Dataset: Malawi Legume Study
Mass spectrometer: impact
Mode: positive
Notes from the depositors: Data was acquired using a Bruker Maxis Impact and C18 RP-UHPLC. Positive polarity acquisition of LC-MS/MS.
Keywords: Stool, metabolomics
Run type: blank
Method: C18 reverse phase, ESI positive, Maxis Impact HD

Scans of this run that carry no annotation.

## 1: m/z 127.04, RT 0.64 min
127.04 = 1000 | 84.96 = 460 | 85.96 = 83 | 92.01 = 78 | 113.03 = 78 | 120.98 = 58 | 82.06 = 49 | 102.97 = 49

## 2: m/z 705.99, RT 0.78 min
644.01 = 1000 | 645.02 = 289 | 705.98 = 261 | 643.93 = 151 | 644.09 = 127 | 623.56 = 124 | 634.74 = 120 | 622.03 = 117 | 436.74 = 110 | 472.77 = 110

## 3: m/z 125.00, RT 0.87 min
84.96 = 1000 | 102.97 = 141 | 122.54 = 99 | 112.53 = 92 | 122.09 = 74 | 120.98 = 57

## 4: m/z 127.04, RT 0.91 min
127.04 = 1000 | 84.96 = 547 | 102.97 = 346 | 116.97 = 179 | 108.04 = 141 | 120.98 = 123 | 114.95 = 85 | 117.96 = 66 | 82.07 = 53

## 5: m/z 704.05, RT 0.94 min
644.01 = 1000 | 645.02 = 212 | 582.02 = 96 | 602.03 = 90 | 661.42 = 73 | 507.45 = 69 | 409.89 = 61 | 284.44 = 59 | 622.01 = 59 | 475.99 = 57

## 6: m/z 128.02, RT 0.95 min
128.07 = 1000 | 128.04 = 771 | 77.97 = 530 | 85.96 = 530 | 110.06 = 458 | 86.95 = 325 | 104.53 = 313 | 116.53 = 265 | 115.50 = 253

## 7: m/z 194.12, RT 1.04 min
194.12 = 1000 | 135.05 = 97 | 125.99 = 85 | 117.03 = 74 | 84.96 = 72 | 145.00 = 72 | 107.05 = 69 | 83.93 = 64 | 133.08 = 62 | 148.98 = 59

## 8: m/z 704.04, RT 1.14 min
644.01 = 1000 | 645.02 = 243 | 643.93 = 127 | 543.90 = 97 | 476.94 = 74 | 602.03 = 74 | 362.00 = 69 | 337.93 = 60 | 440.99 = 60 | 585.93 = 60

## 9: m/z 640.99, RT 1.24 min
641.02 = 1000 | 505.25 = 837 | 541.91 = 744 | 602.02 = 744 | 323.92 = 674 | 381.36 = 674 | 399.59 = 651 | 354.88 = 628 | 541.84 = 628 | 295.91 = 604

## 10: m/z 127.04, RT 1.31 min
84.96 = 1000 | 127.04 = 810 | 109.03 = 130 | 108.04 = 126 | 115.54 = 64 | 117.93 = 54 | 84.94 = 52 | 120.98 = 52 | 127.08 = 46 | 81.03 = 34

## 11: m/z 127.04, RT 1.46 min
127.04 = 1000 | 84.96 = 468 | 102.97 = 166 | 100.49 = 104 | 88.01 = 55 | 103.52 = 51 | 114.03 = 51 | 117.01 = 51 | 80.05 = 49 | 82.06 = 48

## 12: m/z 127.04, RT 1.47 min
127.04 = 1000 | 84.96 = 552 | 98.75 = 133 | 102.97 = 105 | 99.19 = 86 | 100.08 = 77 | 109.03 = 74

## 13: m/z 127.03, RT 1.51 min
84.96 = 1000 | 127.04 = 438 | 102.97 = 219 | 120.98 = 145 | 112.53 = 132 | 103.51 = 79 | 94.52 = 77 | 108.04 = 74 | 115.51 = 71 | 84.04 = 66

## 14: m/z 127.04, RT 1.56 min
84.96 = 1000 | 127.04 = 804 | 102.97 = 205 | 108.04 = 72 | 86.06 = 64 | 110.98 = 64 | 127.00 = 58 | 120.98 = 34 | 127.08 = 34

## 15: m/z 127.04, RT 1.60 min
127.04 = 1000 | 84.96 = 852 | 102.97 = 79 | 109.03 = 54 | 116.97 = 48 | 86.47 = 42

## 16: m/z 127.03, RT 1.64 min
84.96 = 1000 | 127.04 = 815 | 120.98 = 119 | 102.97 = 97 | 94.51 = 49 | 85.03 = 48 | 85.96 = 48 | 117.96 = 48 | 103.96 = 46 | 108.04 = 42

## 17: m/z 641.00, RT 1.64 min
340.40 = 1000 | 529.05 = 1000 | 415.98 = 946 | 288.98 = 919 | 306.88 = 892 | 355.50 = 811 | 641.01 = 811 | 135.00 = 757 | 503.73 = 648 | 602.03 = 648

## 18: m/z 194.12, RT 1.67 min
194.12 = 1000 | 135.04 = 212 | 163.00 = 124 | 163.04 = 110 | 160.02 = 107 | 170.98 = 84 | 182.52 = 79 | 168.09 = 76 | 107.05 = 48 | 167.01 = 48

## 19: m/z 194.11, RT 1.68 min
194.12 = 1000 | 135.04 = 298 | 89.06 = 63 | 136.95 = 63 | 162.07 = 63 | 157.01 = 57 | 194.09 = 57 | 136.98 = 55 | 194.06 = 55 | 181.10 = 50

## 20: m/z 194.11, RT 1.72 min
194.12 = 1000 | 135.04 = 394 | 185.01 = 84 | 175.00 = 75 | 176.69 = 75 | 194.16 = 75 | 170.97 = 67 | 107.05 = 64 | 120.98 = 64 | 158.00 = 64

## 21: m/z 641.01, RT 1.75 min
564.67 = 1000 | 400.53 = 830 | 434.44 = 766 | 640.99 = 681 | 582.01 = 660 | 334.92 = 638 | 488.32 = 638 | 399.02 = 596 | 415.29 = 596 | 506.92 = 596

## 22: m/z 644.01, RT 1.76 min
644.01 = 1000 | 641.01 = 104 | 602.01 = 72 | 562.94 = 65 | 462.95 = 59 | 368.08 = 56 | 591.68 = 53 | 137.10 = 51 | 216.06 = 51 | 468.55 = 51

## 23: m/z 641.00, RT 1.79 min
343.51 = 1000 | 358.06 = 854 | 265.98 = 805 | 515.34 = 780 | 451.87 = 756 | 424.97 = 731 | 497.55 = 707 | 114.09 = 658 | 622.03 = 658 | 380.08 = 634

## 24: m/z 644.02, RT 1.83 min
644.01 = 1000 | 641.00 = 122 | 622.02 = 40 | 643.91 = 35 | 536.57 = 33 | 83.02 = 32 | 466.81 = 31 | 580.14 = 30 | 304.20 = 28 | 498.52 = 28

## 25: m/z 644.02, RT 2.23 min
644.01 = 1000 | 602.04 = 122 | 641.00 = 93 | 643.92 = 81 | 401.39 = 79 | 233.99 = 72 | 316.94 = 65 | 410.84 = 61 | 473.37 = 57 | 467.93 = 56

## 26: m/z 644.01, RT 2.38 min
644.01 = 1000 | 641.00 = 204 | 644.26 = 69 | 340.24 = 67 | 534.78 = 67 | 362.48 = 64 | 337.93 = 62 | 393.52 = 62 | 479.29 = 62 | 492.29 = 62

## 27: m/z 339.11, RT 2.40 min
337.10 = 1000 | 339.11 = 115 | 133.87 = 61 | 212.93 = 54 | 218.12 = 54 | 236.99 = 50 | 285.07 = 45 | 298.99 = 45 | 336.83 = 44 | 184.95 = 37

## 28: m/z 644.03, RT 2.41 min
644.02 = 1000 | 641.00 = 206 | 643.93 = 111 | 424.95 = 68 | 481.01 = 68 | 643.89 = 68 | 570.80 = 64 | 376.90 = 62 | 437.89 = 60 | 592.17 = 59

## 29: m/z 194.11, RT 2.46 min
194.12 = 1000 | 135.05 = 209 | 157.05 = 103 | 173.25 = 100 | 189.02 = 95 | 152.95 = 89 | 169.59 = 89 | 174.55 = 72 | 149.96 = 66 | 181.61 = 60

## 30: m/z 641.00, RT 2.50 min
622.03 = 1000 | 602.02 = 902 | 524.98 = 686 | 383.24 = 667 | 350.09 = 627 | 417.00 = 588 | 509.00 = 529 | 269.03 = 510 | 361.88 = 510 | 331.19 = 451

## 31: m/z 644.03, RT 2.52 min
644.01 = 1000 | 534.72 = 137 | 580.16 = 128 | 622.02 = 128 | 506.45 = 125 | 207.90 = 119 | 364.59 = 116 | 504.51 = 107 | 602.05 = 107 | 640.99 = 107

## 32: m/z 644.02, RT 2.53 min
644.01 = 1000 | 641.01 = 120 | 543.99 = 57 | 604.11 = 50 | 543.89 = 47 | 565.03 = 45 | 549.41 = 43 | 641.50 = 43 | 546.87 = 42 | 437.80 = 40

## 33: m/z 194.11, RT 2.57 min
194.12 = 1000 | 135.04 = 180 | 142.52 = 141 | 183.55 = 105 | 122.06 = 98 | 134.92 = 78 | 145.93 = 78 | 99.99 = 72 | 178.01 = 65 | 107.05 = 56

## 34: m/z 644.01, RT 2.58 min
644.01 = 1000 | 602.01 = 156 | 641.03 = 154 | 465.46 = 77 | 557.46 = 67 | 378.05 = 61 | 579.02 = 61 | 582.41 = 61 | 641.50 = 61 | 460.55 = 57

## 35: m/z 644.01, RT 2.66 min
644.02 = 1000 | 515.53 = 104 | 579.48 = 104 | 487.13 = 101 | 602.01 = 101 | 433.90 = 93 | 488.94 = 90 | 227.91 = 85 | 407.49 = 85 | 642.51 = 85

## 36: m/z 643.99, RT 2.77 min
644.01 = 1000 | 385.88 = 107 | 475.04 = 89 | 84.08 = 87 | 436.20 = 84 | 531.53 = 82 | 502.11 = 75 | 398.06 = 71 | 466.86 = 71 | 641.04 = 71

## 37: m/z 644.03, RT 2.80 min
644.01 = 1000 | 643.90 = 126 | 267.95 = 112 | 622.03 = 110 | 261.01 = 101 | 425.86 = 101 | 548.37 = 101 | 501.42 = 96 | 549.70 = 93 | 117.35 = 90

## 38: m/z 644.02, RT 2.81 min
644.01 = 1000 | 643.95 = 103 | 295.95 = 74 | 465.32 = 72 | 513.88 = 69 | 552.40 = 62 | 457.03 = 60 | 592.76 = 60 | 622.03 = 60 | 436.02 = 58

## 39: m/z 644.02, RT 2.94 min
644.01 = 1000 | 208.17 = 128 | 344.43 = 121 | 427.98 = 121 | 641.02 = 121 | 641.50 = 114 | 586.42 = 111 | 352.55 = 104 | 534.49 = 104 | 488.03 = 101

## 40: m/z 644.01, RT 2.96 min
644.01 = 1000 | 641.02 = 170 | 643.94 = 137 | 581.04 = 119 | 521.83 = 95 | 477.98 = 93 | 491.79 = 93 | 433.48 = 77 | 446.96 = 77 | 317.86 = 74

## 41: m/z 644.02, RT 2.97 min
644.01 = 1000 | 511.36 = 131 | 644.18 = 128 | 582.02 = 109 | 604.93 = 106 | 423.83 = 103 | 486.31 = 99 | 644.41 = 96 | 593.62 = 90 | 329.42 = 87

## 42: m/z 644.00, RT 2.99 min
644.01 = 1000 | 111.17 = 115 | 378.89 = 107 | 246.96 = 99 | 216.98 = 96 | 622.02 = 93 | 215.53 = 88 | 437.01 = 88 | 525.54 = 88 | 406.80 = 85

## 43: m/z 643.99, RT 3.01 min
644.01 = 1000 | 641.01 = 135 | 602.02 = 94 | 295.14 = 86 | 643.95 = 73 | 533.88 = 64 | 397.16 = 59 | 587.06 = 54 | 522.84 = 52 | 430.84 = 49

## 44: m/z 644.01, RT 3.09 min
644.01 = 1000 | 568.81 = 98 | 337.10 = 95 | 442.70 = 95 | 336.93 = 93 | 643.94 = 93 | 453.39 = 88 | 491.93 = 81 | 639.51 = 81 | 115.05 = 78

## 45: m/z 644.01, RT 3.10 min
644.01 = 1000 | 641.00 = 151 | 421.98 = 139 | 644.18 = 124 | 505.13 = 118 | 562.01 = 103 | 337.37 = 91 | 587.00 = 91 | 602.02 = 91 | 388.98 = 85

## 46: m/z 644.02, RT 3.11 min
644.01 = 1000 | 643.96 = 115 | 602.02 = 89 | 644.10 = 65 | 494.97 = 63 | 476.92 = 61 | 544.91 = 61 | 494.71 = 59 | 268.97 = 58 | 452.29 = 58

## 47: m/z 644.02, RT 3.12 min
644.01 = 1000 | 643.87 = 105 | 641.00 = 87 | 471.17 = 67 | 456.95 = 65 | 268.08 = 63 | 383.07 = 57 | 427.58 = 57 | 531.96 = 57 | 222.99 = 55

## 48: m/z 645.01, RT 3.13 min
504.88 = 1000 | 523.63 = 977 | 645.02 = 931 | 645.00 = 886 | 571.46 = 750 | 492.40 = 727 | 337.12 = 704 | 510.83 = 704 | 550.94 = 659 | 368.97 = 636

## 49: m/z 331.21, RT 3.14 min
331.21 = 1000 | 149.06 = 312 | 331.15 = 160 | 285.12 = 120 | 329.20 = 113 | 149.49 = 99 | 95.09 = 97 | 268.05 = 86 | 288.93 = 84 | 201.00 = 81

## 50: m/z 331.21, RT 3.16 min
331.21 = 1000 | 329.19 = 159 | 311.03 = 75 | 329.15 = 65 | 282.19 = 63 | 163.01 = 58 | 283.11 = 57 | 213.02 = 55 | 259.46 = 55 | 109.86 = 53

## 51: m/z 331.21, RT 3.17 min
331.21 = 1000 | 329.19 = 167 | 275.97 = 79 | 329.24 = 75 | 174.59 = 54 | 309.02 = 52 | 177.02 = 51 | 328.93 = 51 | 266.90 = 46 | 264.55 = 44

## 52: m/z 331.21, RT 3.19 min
331.21 = 1000 | 329.20 = 279 | 149.06 = 209 | 201.58 = 115 | 329.17 = 115 | 300.95 = 104 | 320.02 = 99 | 247.09 = 94 | 296.97 = 94 | 256.07 = 89

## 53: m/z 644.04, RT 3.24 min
644.01 = 1000 | 641.01 = 155 | 622.02 = 111 | 638.43 = 105 | 274.08 = 100 | 616.43 = 100 | 477.99 = 97 | 238.81 = 91 | 331.12 = 91 | 460.84 = 91

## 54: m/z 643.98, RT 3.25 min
644.01 = 1000 | 641.02 = 153 | 328.83 = 83 | 642.01 = 81 | 608.29 = 79 | 352.11 = 76 | 596.56 = 74 | 616.69 = 74 | 250.91 = 72 | 317.01 = 69

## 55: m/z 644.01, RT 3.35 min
644.01 = 1000 | 426.87 = 127 | 644.37 = 127 | 490.36 = 121 | 284.01 = 118 | 382.14 = 118 | 224.92 = 114 | 639.68 = 114 | 583.50 = 111 | 393.95 = 108

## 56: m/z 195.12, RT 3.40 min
195.12 = 1000 | 173.07 = 660 | 188.95 = 642 | 107.05 = 623 | 170.97 = 566 | 133.08 = 528 | 135.04 = 509 | 187.45 = 509 | 181.62 = 491 | 136.05 = 453

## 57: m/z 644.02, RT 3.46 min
644.01 = 1000 | 413.36 = 146 | 389.13 = 135 | 260.47 = 110 | 400.97 = 104 | 576.09 = 104 | 641.04 = 98 | 292.13 = 96 | 342.88 = 96 | 415.60 = 96

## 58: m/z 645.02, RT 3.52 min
644.99 = 1000 | 645.03 = 600 | 466.10 = 450 | 388.00 = 363 | 175.94 = 350 | 220.92 = 350 | 227.01 = 338 | 378.84 = 325 | 381.45 = 325 | 490.49 = 325

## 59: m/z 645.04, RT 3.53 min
645.02 = 1000 | 379.04 = 831 | 588.90 = 746 | 311.02 = 695 | 284.91 = 593 | 306.90 = 593 | 610.31 = 576 | 248.95 = 543 | 556.44 = 543 | 641.36 = 543

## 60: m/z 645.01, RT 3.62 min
164.09 = 1000 | 645.01 = 869 | 486.83 = 323 | 256.03 = 313 | 218.94 = 293 | 551.07 = 263 | 277.89 = 253 | 499.77 = 253 | 507.61 = 253 | 605.98 = 253

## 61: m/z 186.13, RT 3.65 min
163.12 = 1000 | 181.13 = 231 | 145.10 = 204 | 162.01 = 201 | 181.01 = 127 | 163.00 = 124 | 181.03 = 112 | 176.01 = 107 | 186.08 = 107 | 143.99 = 98

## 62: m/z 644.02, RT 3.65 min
644.01 = 1000 | 175.51 = 112 | 356.98 = 101 | 461.40 = 98 | 196.96 = 93 | 400.07 = 90 | 295.10 = 87 | 333.96 = 84 | 436.46 = 84 | 479.92 = 84

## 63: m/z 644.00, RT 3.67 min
644.01 = 1000 | 622.02 = 122 | 641.52 = 113 | 495.95 = 98 | 579.69 = 96 | 509.99 = 91 | 409.02 = 83 | 539.96 = 83 | 236.08 = 80 | 641.00 = 80

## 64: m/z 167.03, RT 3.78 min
84.96 = 1000 | 102.97 = 329 | 144.00 = 318 | 162.01 = 297 | 125.99 = 104 | 120.98 = 93 | 144.47 = 74 | 161.47 = 70 | 137.08 = 60 | 164.57 = 60

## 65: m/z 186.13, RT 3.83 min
163.11 = 1000 | 181.13 = 551 | 186.13 = 176 | 182.13 = 169 | 163.01 = 153 | 181.01 = 136 | 75.02 = 130 | 97.07 = 110 | 111.05 = 110 | 77.01 = 100

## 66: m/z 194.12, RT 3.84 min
194.11 = 1000 | 135.04 = 392 | 175.05 = 104 | 180.93 = 104 | 158.06 = 87 | 177.13 = 85 | 183.52 = 80 | 185.97 = 80 | 120.07 = 71 | 194.15 = 66

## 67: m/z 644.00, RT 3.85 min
644.01 = 1000 | 641.01 = 119 | 595.77 = 96 | 465.50 = 94 | 516.98 = 94 | 457.21 = 89 | 572.94 = 89 | 198.99 = 86 | 468.93 = 84 | 362.06 = 78

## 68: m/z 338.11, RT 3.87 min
338.11 = 1000 | 282.41 = 370 | 124.64 = 358 | 105.03 = 222 | 232.61 = 204 | 232.98 = 179 | 157.00 = 167 | 301.04 = 167 | 296.94 = 154 | 323.35 = 154

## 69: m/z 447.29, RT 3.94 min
447.29 = 1000 | 447.24 = 121 | 263.04 = 71 | 99.99 = 63 | 419.99 = 56 | 107.66 = 55 | 201.02 = 53 | 408.88 = 52 | 254.92 = 50 | 361.00 = 48

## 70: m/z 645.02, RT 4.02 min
255.24 = 1000 | 554.80 = 745 | 579.49 = 706 | 619.98 = 647 | 497.07 = 628 | 619.01 = 628 | 513.93 = 608 | 319.07 = 588 | 344.69 = 588 | 569.94 = 588

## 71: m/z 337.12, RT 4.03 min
337.10 = 1000 | 331.22 = 104 | 335.19 = 81 | 129.07 = 65 | 259.99 = 59 | 316.99 = 54 | 295.21 = 52 | 337.04 = 50 | 195.04 = 47 | 245.05 = 42

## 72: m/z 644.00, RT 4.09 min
644.01 = 1000 | 329.91 = 103 | 369.52 = 103 | 510.96 = 97 | 565.25 = 86 | 278.94 = 78 | 412.96 = 78 | 456.81 = 78 | 634.29 = 78 | 508.83 = 75

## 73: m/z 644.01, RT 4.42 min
644.01 = 1000 | 417.44 = 107 | 196.95 = 79 | 562.04 = 77 | 428.00 = 73 | 443.56 = 73 | 499.24 = 73 | 452.57 = 71 | 477.50 = 64 | 199.10 = 60

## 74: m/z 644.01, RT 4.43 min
644.01 = 1000 | 583.27 = 123 | 330.02 = 101 | 520.88 = 101 | 425.07 = 95 | 554.03 = 92 | 546.64 = 89 | 490.35 = 87 | 553.01 = 84 | 270.93 = 78

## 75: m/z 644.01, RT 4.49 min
644.01 = 1000 | 337.11 = 102 | 531.00 = 93 | 399.02 = 88 | 511.96 = 83 | 136.01 = 76 | 448.21 = 76 | 566.32 = 76 | 336.58 = 74 | 560.17 = 74

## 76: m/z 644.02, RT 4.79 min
644.02 = 1000 | 620.01 = 124 | 231.44 = 115 | 119.58 = 85 | 375.02 = 81 | 594.93 = 81 | 353.83 = 76 | 378.95 = 76 | 600.00 = 76 | 249.07 = 74

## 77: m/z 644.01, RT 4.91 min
644.01 = 1000 | 328.92 = 116 | 592.26 = 102 | 80.05 = 97 | 541.99 = 94 | 581.04 = 92 | 622.02 = 92 | 440.00 = 79 | 136.93 = 77 | 524.61 = 77

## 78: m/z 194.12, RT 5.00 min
194.12 = 1000 | 135.04 = 350 | 167.07 = 229 | 182.51 = 103 | 169.01 = 98 | 181.60 = 91 | 142.06 = 76 | 146.79 = 73 | 192.01 = 73 | 157.97 = 71

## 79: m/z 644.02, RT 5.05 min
644.01 = 1000 | 286.01 = 109 | 560.60 = 103 | 387.21 = 98 | 462.45 = 92 | 504.82 = 89 | 577.86 = 89 | 195.09 = 86 | 187.00 = 83 | 581.01 = 83

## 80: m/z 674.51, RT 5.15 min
117.09 = 1000 | 664.84 = 724 | 166.09 = 689 | 507.59 = 689 | 159.10 = 604 | 326.03 = 535 | 233.17 = 517 | 598.60 = 517 | 175.13 = 500 | 634.05 = 500

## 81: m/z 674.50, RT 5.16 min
210.90 = 1000 | 674.50 = 940 | 276.10 = 760 | 598.85 = 660 | 621.91 = 660 | 661.21 = 660 | 547.94 = 600 | 219.02 = 580 | 388.06 = 580 | 340.99 = 560

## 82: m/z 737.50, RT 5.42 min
737.50 = 1000 | 737.40 = 48 | 737.35 = 31 | 295.05 = 29 | 737.19 = 25 | 600.51 = 24 | 670.95 = 24 | 318.60 = 23 | 414.20 = 23 | 563.51 = 22

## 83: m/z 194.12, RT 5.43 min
194.12 = 1000 | 135.05 = 469 | 174.96 = 145 | 169.01 = 135 | 99.99 = 114 | 170.99 = 107 | 135.00 = 93 | 177.04 = 86 | 134.89 = 83 | 168.07 = 76

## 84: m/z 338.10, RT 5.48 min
338.11 = 1000 | 304.51 = 497 | 189.01 = 280 | 331.22 = 266 | 80.95 = 252 | 261.17 = 245 | 182.98 = 238 | 84.96 = 231 | 293.62 = 231 | 110.97 = 210

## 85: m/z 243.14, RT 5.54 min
243.14 = 1000 | 243.29 = 100 | 200.01 = 77 | 215.01 = 77 | 191.04 = 74 | 178.99 = 67 | 233.99 = 65 | 243.09 = 65 | 227.20 = 60 | 99.03 = 55

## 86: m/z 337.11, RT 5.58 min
337.10 = 1000 | 89.06 = 119 | 327.64 = 77 | 337.05 = 63 | 280.94 = 60 | 274.84 = 54 | 222.54 = 46 | 259.19 = 43 | 296.96 = 43 | 275.24 = 42

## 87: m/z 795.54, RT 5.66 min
795.54 = 1000 | 538.51 = 115 | 519.27 = 110 | 422.91 = 95 | 151.98 = 86 | 288.12 = 84 | 310.85 = 79 | 747.33 = 76 | 668.91 = 74 | 444.60 = 72

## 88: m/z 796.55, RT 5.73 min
796.55 = 1000 | 393.61 = 192 | 184.08 = 155 | 538.51 = 151 | 585.99 = 126 | 705.03 = 126 | 638.44 = 117 | 407.14 = 113 | 437.23 = 109 | 782.07 = 109

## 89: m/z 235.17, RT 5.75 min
235.17 = 1000 | 176.90 = 135 | 235.12 = 119 | 215.55 = 113 | 188.97 = 110 | 212.02 = 97 | 230.99 = 94 | 204.63 = 87 | 149.06 = 84 | 232.91 = 84

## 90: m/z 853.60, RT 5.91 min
853.59 = 1000 | 683.03 = 108 | 306.86 = 99 | 388.86 = 96 | 831.07 = 96 | 208.95 = 90 | 154.93 = 87 | 591.53 = 84 | 136.91 = 81 | 610.99 = 81

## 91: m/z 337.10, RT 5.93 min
337.11 = 1000 | 337.05 = 167 | 298.83 = 95 | 220.82 = 82 | 277.55 = 82 | 163.02 = 79 | 111.12 = 75 | 217.06 = 72 | 250.93 = 72 | 275.00 = 66

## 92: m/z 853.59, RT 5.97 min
853.59 = 1000 | 544.05 = 93 | 434.59 = 75 | 751.93 = 73 | 276.95 = 71 | 671.98 = 71 | 310.80 = 68 | 567.27 = 68 | 850.63 = 66 | 184.08 = 64

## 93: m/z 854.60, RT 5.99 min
854.59 = 1000 | 405.28 = 202 | 851.57 = 202 | 249.39 = 179 | 123.08 = 173 | 285.02 = 173 | 629.81 = 173 | 515.84 = 167 | 677.10 = 167 | 645.78 = 161

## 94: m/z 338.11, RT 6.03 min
338.11 = 1000 | 300.84 = 228 | 283.18 = 215 | 224.95 = 190 | 193.00 = 171 | 322.05 = 171 | 277.21 = 164 | 335.21 = 164 | 87.98 = 152 | 304.98 = 152

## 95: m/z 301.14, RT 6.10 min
301.14 = 1000 | 301.20 = 131 | 245.08 = 96 | 252.57 = 96 | 279.65 = 93 | 217.98 = 90 | 172.95 = 81 | 206.97 = 81 | 297.08 = 81 | 123.08 = 78

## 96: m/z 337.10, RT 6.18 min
337.10 = 1000 | 337.06 = 111 | 140.06 = 96 | 294.13 = 78 | 146.97 = 67 | 233.91 = 67 | 219.80 = 63 | 272.10 = 61 | 332.93 = 61 | 327.17 = 59

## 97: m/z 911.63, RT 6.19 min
911.63 = 1000 | 911.52 = 136 | 186.08 = 95 | 411.22 = 95 | 255.08 = 82 | 655.24 = 82 | 187.02 = 79 | 240.97 = 79 | 257.12 = 79 | 499.08 = 76

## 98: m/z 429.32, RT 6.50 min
429.32 = 1000 | 429.24 = 129 | 238.64 = 117 | 380.57 = 106 | 427.39 = 106 | 123.53 = 103 | 247.94 = 94 | 394.15 = 94 | 173.06 = 85 | 98.09 = 79

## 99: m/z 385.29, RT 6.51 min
385.30 = 1000 | 385.23 = 106 | 385.34 = 106 | 268.98 = 81 | 211.03 = 76 | 325.17 = 76 | 299.20 = 71 | 358.99 = 68 | 383.27 = 68 | 385.18 = 68

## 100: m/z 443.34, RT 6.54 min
443.34 = 1000 | 443.25 = 226 | 389.07 = 109 | 382.21 = 97 | 287.09 = 89 | 429.23 = 89 | 245.46 = 80 | 378.01 = 80 | 400.97 = 77 | 213.02 = 75

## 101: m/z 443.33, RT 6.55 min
443.34 = 1000 | 443.25 = 275 | 409.32 = 131 | 231.94 = 107 | 301.23 = 102 | 345.11 = 102 | 252.95 = 96 | 355.75 = 96 | 429.53 = 90 | 153.13 = 87

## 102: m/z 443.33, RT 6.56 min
443.34 = 1000 | 443.26 = 152 | 409.14 = 104 | 443.24 = 82 | 101.07 = 76 | 232.93 = 76 | 142.94 = 70 | 149.04 = 70 | 304.94 = 70 | 356.81 = 70

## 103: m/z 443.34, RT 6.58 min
443.34 = 1000 | 443.30 = 163 | 381.22 = 125 | 443.26 = 107 | 299.24 = 104 | 198.98 = 86 | 130.04 = 81 | 401.23 = 74 | 354.05 = 71 | 158.97 = 69

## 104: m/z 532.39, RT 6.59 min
532.39 = 1000 | 164.02 = 324 | 215.04 = 309 | 337.10 = 309 | 467.29 = 243 | 85.07 = 235 | 376.64 = 235 | 369.65 = 228 | 311.01 = 221 | 362.67 = 221

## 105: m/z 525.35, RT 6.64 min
525.36 = 1000 | 341.31 = 355 | 342.30 = 193 | 339.29 = 141 | 173.02 = 135 | 88.04 = 116 | 421.27 = 91 | 354.30 = 86 | 406.58 = 81 | 187.17 = 79

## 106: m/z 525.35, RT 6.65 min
525.35 = 1000 | 341.30 = 548 | 422.28 = 156 | 184.07 = 151 | 523.41 = 135 | 421.27 = 130 | 339.28 = 120 | 522.63 = 99 | 354.30 = 96 | 300.54 = 94

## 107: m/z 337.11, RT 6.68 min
337.10 = 1000 | 239.04 = 80 | 254.14 = 63 | 232.98 = 58 | 300.85 = 56 | 337.16 = 56 | 313.21 = 45 | 80.95 = 43 | 337.03 = 43 | 319.24 = 41

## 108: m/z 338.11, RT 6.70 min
338.12 = 1000 | 331.22 = 495 | 204.89 = 317 | 273.18 = 297 | 303.11 = 297 | 80.95 = 287 | 328.87 = 277 | 174.66 = 258 | 241.83 = 258 | 271.87 = 258

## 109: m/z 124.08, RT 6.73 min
124.09 = 1000 | 124.06 = 108 | 124.04 = 88 | 84.04 = 85 | 84.96 = 71 | 115.96 = 71 | 119.69 = 65 | 83.06 = 60 | 97.03 = 60

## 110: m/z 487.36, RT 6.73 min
487.36 = 1000 | 487.30 = 102 | 349.20 = 92 | 158.97 = 84 | 362.01 = 77 | 218.08 = 72 | 223.08 = 67 | 387.63 = 67 | 172.99 = 65 | 225.23 = 57

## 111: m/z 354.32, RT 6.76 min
184.07 = 1000 | 90.98 = 880 | 331.31 = 840 | 239.24 = 720 | 306.27 = 700 | 75.03 = 680 | 343.28 = 580 | 295.16 = 540 | 332.31 = 520 | 354.23 = 520

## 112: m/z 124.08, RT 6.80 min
124.09 = 1000 | 124.05 = 74 | 84.05 = 66 | 100.95 = 61

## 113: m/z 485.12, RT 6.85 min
485.12 = 1000 | 313.27 = 97 | 99.99 = 72 | 108.05 = 72 | 444.98 = 70 | 155.01 = 68 | 459.03 = 68 | 156.94 = 61 | 465.37 = 61 | 469.26 = 61

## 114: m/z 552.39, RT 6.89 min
550.63 = 1000 | 298.96 = 969 | 211.97 = 938 | 469.99 = 938 | 247.03 = 906 | 328.08 = 906 | 529.35 = 906 | 536.12 = 875 | 117.09 = 781 | 157.59 = 750

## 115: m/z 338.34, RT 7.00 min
338.11 = 1000 | 338.34 = 854 | 121.10 = 199 | 305.99 = 170 | 240.24 = 165 | 293.03 = 146 | 82.94 = 136 | 111.11 = 136 | 204.96 = 136 | 198.19 = 112

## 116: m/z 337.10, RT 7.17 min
337.10 = 1000 | 80.95 = 83 | 337.04 = 58 | 150.19 = 45 | 335.23 = 45 | 262.10 = 41 | 271.21 = 41 | 214.87 = 38 | 234.02 = 38 | 219.88 = 36

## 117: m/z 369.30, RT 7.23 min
369.30 = 1000 | 220.94 = 106 | 161.13 = 88 | 358.51 = 88 | 223.56 = 85 | 289.98 = 85 | 285.89 = 79 | 324.28 = 79 | 224.94 = 76 | 367.14 = 69

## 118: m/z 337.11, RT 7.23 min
337.11 = 1000 | 313.10 = 48 | 86.06 = 46 | 192.90 = 42 | 337.23 = 40 | 174.08 = 38 | 217.88 = 36 | 257.13 = 36
